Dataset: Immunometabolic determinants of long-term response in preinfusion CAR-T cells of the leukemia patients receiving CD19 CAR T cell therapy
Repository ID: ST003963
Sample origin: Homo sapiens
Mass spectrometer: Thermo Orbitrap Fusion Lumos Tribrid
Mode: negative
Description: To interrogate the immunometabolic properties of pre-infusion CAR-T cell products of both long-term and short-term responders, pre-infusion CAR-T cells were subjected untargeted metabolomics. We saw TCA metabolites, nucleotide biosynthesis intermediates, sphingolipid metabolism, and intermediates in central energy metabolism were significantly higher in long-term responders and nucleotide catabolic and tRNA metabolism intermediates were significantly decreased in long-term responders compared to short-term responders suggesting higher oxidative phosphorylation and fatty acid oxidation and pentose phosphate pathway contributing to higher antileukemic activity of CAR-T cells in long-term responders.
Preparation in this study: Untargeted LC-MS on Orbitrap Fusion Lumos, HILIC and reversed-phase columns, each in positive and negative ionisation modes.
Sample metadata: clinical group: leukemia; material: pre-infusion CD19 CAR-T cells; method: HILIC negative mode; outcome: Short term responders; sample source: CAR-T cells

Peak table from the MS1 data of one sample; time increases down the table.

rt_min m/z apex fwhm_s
8.26 202.0502 7.9e4 9
8.27 278.0003 1.5e5 10
8.27 156.0302 3.2e4 45
8.27 416.1411 3.0e4 4
8.28 202.0607 1.7e5 6
8.28 91.0301 1.4e5 4
8.28 174.0408 3.8e4 8
8.28 186.0385 6.9e4 5
8.28 355.9777 4.3e4 11
8.29 217.9756 2.9e4 5
8.33 115.0401 2.2e5 10
8.33 202.0612 1.9e5 5
8.33 175.0247 8.1e4 5
8.34 129.0557 1.7e5 9
8.34 202.4758 5.4e4 6
8.35 368.9013 3.9e4 18
8.35 383.1141 3.0e4 5
8.36 96.9696 2.0e5 21
8.36 242.0514 4.0e4 6
8.36 159.0299 3.8e4 15
8.36 147.0299 1.4e5 13
8.36 113.0357 7.8e4 9
8.36 161.0091 6.9e4 4
8.37 202.0894 3.3e5 5
8.37 161.0455 3.0e5 6
8.37 125.0244 6.4e4 6
8.37 199.0230 5.8e4 8
8.37 152.9863 4.7e4 3
8.37 225.0615 4.3e4 6
8.37 188.0563 3.8e4 6
8.37 141.0218 3.0e4 5
8.37 221.0664 2.9e4 34
8.37 162.0155 2.8e4 4
8.38 87.0088 3.0e5 36
8.38 73.0295 2.7e5 12
8.38 99.0088 1.1e5 29
8.38 257.0278 8.3e4 10
8.38 221.0122 7.6e4 5
8.38 201.6859 7.2e4 3
8.38 172.9644 4.2e4 10
8.38 213.0491 4.2e4 6
8.38 140.0117 3.8e4 6
8.38 291.9886 3.7e4 9
8.38 237.0620 3.6e4 3
8.38 279.0096 3.1e4 6
8.40 101.0244 2.3e5 22
8.40 114.0197 1.2e5 144
8.40 308.0987 5.9e4 8
8.40 182.0222 3.7e4 6
8.40 89.8136 3.6e4 5
8.40 177.0406 3.4e4 25
8.40 162.0489 2.8e4 6
8.41 296.0515 1.5e5 7
8.41 201.6831 9.3e4 3
8.41 388.0140 5.0e4 7
8.41 266.9466 3.3e4 19
8.42 314.9786 1.2e5 19
8.42 139.0012 5.4e4 6
8.42 327.9890 3.1e4 5
8.42 465.9910 2.8e4 6
8.44 124.1219 2.7e5 12
8.44 78.9590 2.4e5 9
8.44 175.0248 1.6e5 7
8.44 189.0402 3.5e4 8
8.44 157.0144 3.3e4 6
8.46 168.9907 1.8e5 7
8.46 230.9799 8.8e4 20
8.46 208.9209 8.2e4 20
8.46 202.1088 6.5e4 3
8.47 112.9993 3.1e5 39
8.47 73.0295 2.4e5 18
8.47 103.0037 1.7e5 6
8.47 215.9598 9.9e4 15
8.47 231.9782 4.9e4 39
8.47 132.0303 3.5e4 7
8.47 292.9785 3.1e4 19
8.48 286.8982 1.4e5 19
8.48 310.9347 4.8e4 19
8.49 111.0200 3.0e5 37
8.50 324.9455 3.2e4 7
8.51 235.9534 3.2e5 18
8.51 288.9088 2.9e5 15
8.51 313.9309 2.4e5 21
8.51 374.8944 2.3e5 45
8.51 72.9931 2.2e5 40
8.51 250.9814 1.8e5 14
8.51 202.0995 1.6e5 14
8.51 91.0302 1.5e5 13
8.51 287.9115 1.0e5 14
8.51 315.9275 9.3e4 46
8.51 316.9266 9.0e4 16
8.51 250.9937 8.5e4 7
8.51 364.8890 8.2e4 15
8.51 197.9942 7.5e4 69
8.51 268.9012 7.2e4 14
8.51 332.8840 7.1e4 14
8.51 336.9353 6.9e4 14
8.51 202.1055 6.6e4 7
8.51 252.9786 6.4e4 15
8.51 398.9306 5.9e4 14
8.51 392.8508 5.5e4 14
8.51 474.8536 5.5e4 14
8.51 173.0819 5.2e4 76
8.51 212.9279 5.0e4 14
8.51 366.8861 4.7e4 6
8.51 376.8920 4.6e4 14
8.51 289.9083 4.5e4 7
8.51 257.0153 4.3e4 66
8.51 494.8282 4.2e4 9
8.51 89.8136 4.1e4 19
8.51 236.9530 4.0e4 14
8.51 113.9890 3.9e4 19
8.51 285.9995 3.7e4 15
8.51 391.9084 3.6e4 7
8.51 356.9205 3.5e4 9
8.51 454.8718 3.5e4 14
8.51 200.9551 3.3e4 10
8.51 476.9083 2.8e4 14
8.52 293.8909 3.3e5 16
8.52 257.9605 1.8e5 16
8.52 316.9819 1.2e5 17
8.52 178.9837 8.1e4 75
8.52 202.8094 6.9e4 7
8.52 355.0881 5.3e4 12
8.52 435.8609 5.1e4 14
8.52 412.8251 4.4e4 10
8.52 341.9171 3.7e4 14
8.52 183.1026 3.2e4 115
8.52 572.8050 3.2e4 7
8.52 358.9747 3.1e4 12
8.53 117.9287 6.2e4 15
8.53 215.0922 4.2e4 54
8.53 346.8786 3.9e4 15
8.53 270.8984 3.0e4 17
8.53 115.0037 2.3e5 10
8.53 111.0088 1.8e5 4
8.53 258.9577 1.5e5 15
8.53 174.9622 6.4e4 47
8.53 214.9681 5.5e4 47
8.53 368.0375 5.1e4 5
8.53 288.9688 4.7e4 5
8.53 136.9362 3.9e4 14
8.53 138.9708 3.1e4 4
8.53 352.8576 2.8e4 15
8.54 294.8882 2.3e5 17
8.54 428.0588 1.7e5 5
8.54 293.1758 8.6e4 70
8.54 430.8355 7.1e4 14
8.54 158.9391 4.4e4 17
8.54 436.8579 3.6e4 15
8.55 209.9338 1.6e5 16
8.55 194.9062 9.9e4 14
8.55 314.8733 9.2e4 16
8.55 155.9470 8.2e4 47
8.55 205.0820 4.0e4 6
8.55 187.0727 3.7e4 6
8.55 175.0615 3.2e4 18
8.55 466.0150 2.8e4 5
8.56 121.0445 2.6e5 12
8.56 263.9397 1.5e5 15
8.56 171.0064 1.3e5 6
8.56 280.9972 9.3e4 16
8.56 394.9050 8.1e4 14
8.56 211.9308 6.9e4 15
8.56 136.9912 6.4e4 91
8.56 130.9573 6.1e4 15
8.56 336.8985 5.1e4 15
8.56 237.9504 3.6e4 14
8.56 141.0557 3.3e4 90
8.56 134.0176 3.1e4 22
8.57 202.0607 2.5e5 15
8.57 111.0088 2.5e5 2
8.57 116.0254 2.1e5 28
8.57 202.0461 7.2e4 7
8.57 274.8802 6.0e4 16
8.57 153.9911 4.4e4 7
8.57 295.8877 4.4e4 14
8.57 120.0166 4.2e4 34
8.57 240.8705 3.4e4 14
8.57 196.9031 3.1e4 14
8.58 294.9424 5.2e4 17
8.58 331.0719 4.3e4 5
8.58 378.1337 3.1e4 5
8.58 244.9605 2.9e4 14
8.59 143.0714 1.3e5 150
8.59 165.0193 1.1e5 18
8.59 201.6819 5.6e4 7
8.59 416.8759 4.9e4 12
8.60 121.0445 2.4e5 77
8.60 201.6864 1.2e5 6
8.60 171.0663 1.0e5 48
8.60 394.8395 3.9e4 14
8.60 129.0194 1.5e5 78
8.60 246.1092 5.1e4 8
8.60 173.0455 4.6e4 29
8.60 123.9021 3.3e4 17
8.60 110.0360 2.9e4 54
8.61 202.0581 1.9e5 10
8.61 129.0558 1.9e5 17
8.61 338.8985 7.3e4 14
8.61 198.9914 5.9e4 71
8.61 282.9576 5.7e4 17
8.61 147.0119 4.2e4 17
8.62 278.9313 3.3e4 11
8.63 174.9546 2.7e5 64
8.63 128.0354 2.2e5 16
8.63 224.9891 7.3e4 14
8.63 202.1121 4.3e4 4
8.64 345.0104 1.3e5 6
8.64 427.0136 6.1e4 5
8.65 121.0296 2.2e5 61
8.65 199.0983 4.9e4 75
8.65 175.0722 4.5e4 11
8.65 405.0316 3.4e4 5
8.65 201.1139 3.0e4 73
8.66 115.0401 2.3e5 60
8.66 293.9454 7.1e4 21
8.66 152.0354 3.0e4 42
8.67 156.9441 6.2e4 42
8.67 166.9838 5.5e4 18
8.67 127.0765 4.7e4 20
8.68 103.0401 8.6e4 134
8.68 201.0773 3.6e4 32
8.68 217.0028 2.0e5 43
8.68 213.0013 8.1e4 16
8.68 311.0149 5.2e4 6
8.68 288.8988 3.5e4 14
8.68 231.0878 3.4e4 14
8.68 214.9133 3.0e4 23
8.69 295.0046 9.0e4 16
8.69 273.8910 7.8e4 14
8.69 375.8942 5.4e4 44
8.69 201.0261 4.6e4 25
8.69 193.0359 3.2e4 5
8.69 216.0984 2.9e4 7
8.70 88.0040 2.8e5 50
8.70 234.9757 2.4e5 23
8.70 267.0721 6.8e4 6
8.70 156.0014 6.1e4 77
8.70 246.9584 5.1e4 6
8.70 235.9207 4.9e4 18
8.71 96.9762 1.5e5 16
8.71 95.0251 1.4e5 104
8.71 156.9979 7.8e4 52
8.71 220.9710 3.0e4 14
8.72 102.0560 3.3e5 2
8.72 168.0278 2.5e5 3
8.72 250.0306 1.6e5 2
8.72 369.0216 1.4e5 2
8.72 236.9711 9.0e4 23
8.72 191.0675 4.2e4 2
8.72 357.1041 4.0e4 14
8.73 129.0194 2.1e5 6
8.73 113.0213 1.5e5 2
8.73 191.0083 9.0e4 4
8.73 256.8956 7.3e4 13
8.73 260.9754 5.7e4 15
8.73 274.9062 5.5e4 13
8.73 358.9092 5.4e4 2
8.73 253.0497 4.7e4 3
8.73 144.0303 3.5e4 34
8.73 204.0513 2.9e4 5
8.74 202.0612 2.8e5 15
8.74 456.8463 2.2e5 2
8.74 114.0276 1.9e5 3
8.74 266.0046 1.7e5 2
8.74 265.9289 1.2e5 2
8.74 175.9465 1.2e5 2
8.74 298.9313 1.2e5 2
8.74 299.9580 8.0e4 3
8.74 138.9802 7.3e4 10
8.74 168.9907 7.2e4 3
8.74 120.9714 7.2e4 3
8.74 238.9105 7.0e4 3
8.74 210.9101 5.9e4 4
8.74 328.0585 3.4e4 3
8.74 311.1685 3.1e4 18
8.74 166.9753 3.1e4 3
8.74 325.1843 3.0e4 36
8.75 116.0255 2.1e5 16
8.75 191.0279 2.0e5 3
8.75 445.0169 1.3e5 3
8.75 296.8697 1.3e5 2
8.75 255.9129 1.1e5 18
8.75 96.9603 9.9e4 2
8.75 256.9100 9.4e4 2
8.75 276.8951 7.6e4 2
8.75 266.9676 7.4e4 4
8.75 356.8616 6.6e4 2
8.75 237.9024 6.2e4 3
8.75 256.9178 4.8e4 2
8.75 202.1118 4.1e4 6
8.76 115.0037 1.6e5 21
8.76 91.0302 1.5e5 19
8.76 159.9653 6.2e4 14
8.76 202.0437 6.2e4 15
8.76 191.0363 4.3e4 3
8.76 238.8998 3.6e4 18
8.77 96.9656 1.6e5 3
8.77 88.9881 1.2e5 21
8.77 296.8948 1.1e5 18
8.77 96.9635 7.1e4 6
8.77 218.9327 3.7e4 17
8.77 418.8831 3.1e4 12
8.78 96.9755 8.8e4 15
8.78 116.9830 5.2e4 36
8.78 79.9574 4.9e4 5
8.79 186.9650 5.5e4 11
8.79 201.9867 5.1e4 13
8.79 132.9464 4.7e4 9
8.79 706.8141 3.2e4 8
8.79 526.8252 3.0e4 6
8.79 488.8777 9.0e4 6
8.79 586.8547 5.2e4 4
8.79 424.9664 4.2e4 7
8.80 510.8593 2.0e5 11
8.80 298.8585 1.6e5 8
8.80 97.9738 8.0e4 8
8.80 608.8372 7.6e4 9
8.80 348.9711 7.4e4 6
8.80 398.8862 6.6e4 6
8.80 404.0538 5.3e4 6
8.80 634.7470 4.2e4 7
8.80 350.9345 4.1e4 7
8.80 448.9119 3.9e4 4
8.80 561.7353 3.6e4 12
8.80 317.8686 3.4e4 4
8.80 446.9479 3.4e4 6
8.80 330.8800 3.2e4 17
8.81 211.0010 9.1e4 6
8.81 260.9391 6.0e4 11
8.81 280.8476 3.7e4 6
8.81 195.3217 3.4e4 5
8.81 732.7242 3.3e4 4
8.82 474.9037 3.0e4 6
8.82 178.8840 2.8e4 6
8.83 197.8953 9.8e4 11
8.83 376.9267 5.7e4 11
8.83 194.9011 4.9e4 10
8.83 652.7576 4.7e4 8
8.84 436.8282 2.8e5 12
8.84 96.9766 5.4e4 7
8.84 554.7799 4.7e4 11
8.84 78.9643 4.1e4 7
8.84 198.8939 3.1e4 11
8.85 124.1220 2.4e5 40
8.85 474.8130 7.6e4 12
8.85 123.0220 3.2e4 54
8.86 534.8053 1.3e5 14
8.86 210.9624 1.3e5 13
8.86 354.8387 3.2e4 17
8.87 96.9606 1.3e5 5
8.87 95.0252 1.2e5 8
8.87 202.1118 5.0e4 6
8.87 338.9887 3.3e4 5
8.88 88.0041 2.5e5 5
8.88 114.0277 1.8e5 5
8.88 101.0245 1.8e5 18
8.88 241.0118 1.7e5 4
8.88 201.6858 1.1e5 8
8.88 335.8794 8.3e4 17
8.88 632.7828 6.4e4 12
8.88 376.8360 3.9e4 17
8.89 300.0490 8.9e4 6
8.89 630.8190 7.8e4 18
8.89 306.9447 3.8e4 17
8.89 336.8766 3.5e4 17
8.89 145.0620 3.3e4 6
8.90 87.0088 2.7e5 3
8.90 132.0302 1.6e5 2
8.90 96.9613 1.3e5 4
8.90 316.9673 1.2e5 12
8.90 273.0381 1.1e5 6
8.90 232.9023 5.0e4 18
8.91 434.8643 2.9e5 12
8.91 201.6825 9.7e4 3
8.91 446.8203 8.5e4 17
8.91 346.8428 7.6e4 19
8.91 556.7866 4.3e4 10
8.91 338.9162 3.8e4 18
8.91 432.8565 3.5e4 13
8.91 448.8162 3.5e4 14
8.91 728.7962 3.2e4 5
8.92 532.8414 1.8e5 13
8.92 202.0563 1.6e5 14
8.92 444.8199 9.1e4 18
8.92 181.0384 7.8e4 11
8.92 274.8723 4.4e4 13
8.92 275.0230 3.9e4 13
8.93 119.0170 1.9e5 4
8.93 454.8388 4.1e4 11
8.93 212.9710 4.0e4 6
8.93 428.8467 3.2e4 17
8.93 374.8466 3.2e4 10
8.93 212.9806 3.1e4 3
8.94 394.8463 1.5e5 14
8.94 202.0374 6.9e4 12
8.94 88.0404 5.7e4 11
8.94 652.8009 3.4e4 12
8.94 202.1220 3.0e4 7
